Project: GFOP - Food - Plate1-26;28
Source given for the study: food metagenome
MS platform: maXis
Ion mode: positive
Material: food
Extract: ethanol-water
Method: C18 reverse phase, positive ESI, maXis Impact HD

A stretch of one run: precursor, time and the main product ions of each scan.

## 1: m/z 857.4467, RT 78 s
175.119 = 2
368.159 = 2
368.231 = 7
369.233 = 3
385.260 = 2
455.189 = 2
644.010 = 5
742.406 = 2
743.418 = 2
857.448 = 100

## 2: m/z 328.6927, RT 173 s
86.097 = 17
104.053 = 21
130.070 = 18
130.086 = 19
147.113 = 45
175.089 = 24
226.156 = 13
240.170 = 19
244.165 = 100
245.168 = 18

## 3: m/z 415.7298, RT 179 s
70.066 = 20
136.075 = 28
143.119 = 56
175.121 = 34
226.119 = 29
233.128 = 67
286.152 = 27
383.204 = 37
400.230 = 100
401.230 = 23

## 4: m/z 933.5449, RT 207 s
199.182 = 3
227.174 = 8
379.200 = 6
490.237 = 3
507.260 = 5
608.310 = 9
609.314 = 3
656.399 = 4
707.372 = 4
933.544 = 100

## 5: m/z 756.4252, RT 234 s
197.127 = 11
198.125 = 11
226.118 = 38
325.189 = 35
326.188 = 10
424.255 = 11
706.893 = 26
707.390 = 18
707.901 = 12
756.426 = 100

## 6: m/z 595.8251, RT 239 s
86.097 = 22
173.127 = 100
175.090 = 19
201.123 = 65
202.128 = 11
272.160 = 37
274.116 = 13
331.235 = 17
345.144 = 21
387.191 = 16

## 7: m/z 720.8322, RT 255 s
86.097 = 24
120.081 = 100
147.113 = 18
233.165 = 98
234.168 = 15
261.160 = 24
278.153 = 15
332.108 = 18
346.087 = 26
445.194 = 13

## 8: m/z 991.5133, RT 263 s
274.120 = 30
345.151 = 32
529.208 = 23
547.218 = 69
660.304 = 67
729.325 = 33
747.335 = 43
842.406 = 34
860.420 = 30
991.516 = 100

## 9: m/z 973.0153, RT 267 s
235.144 = 71
245.185 = 53
263.139 = 100
362.207 = 34
729.362 = 31
733.378 = 30
850.425 = 58
850.926 = 50
906.968 = 30
973.016 = 61

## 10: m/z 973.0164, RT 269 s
235.144 = 72
245.185 = 51
263.138 = 100
362.206 = 37
729.359 = 27
733.377 = 28
850.424 = 43
850.926 = 42
851.428 = 23
973.012 = 40

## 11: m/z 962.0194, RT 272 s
147.076 = 88
260.161 = 100
358.162 = 31
373.243 = 30
719.357 = 62
719.858 = 56
775.899 = 45
776.403 = 35
832.945 = 30
962.018 = 71

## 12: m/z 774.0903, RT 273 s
86.099 = 8
129.102 = 19
201.123 = 17
229.118 = 19
244.165 = 30
341.218 = 100
342.221 = 22
358.163 = 14
399.152 = 8
719.359 = 9
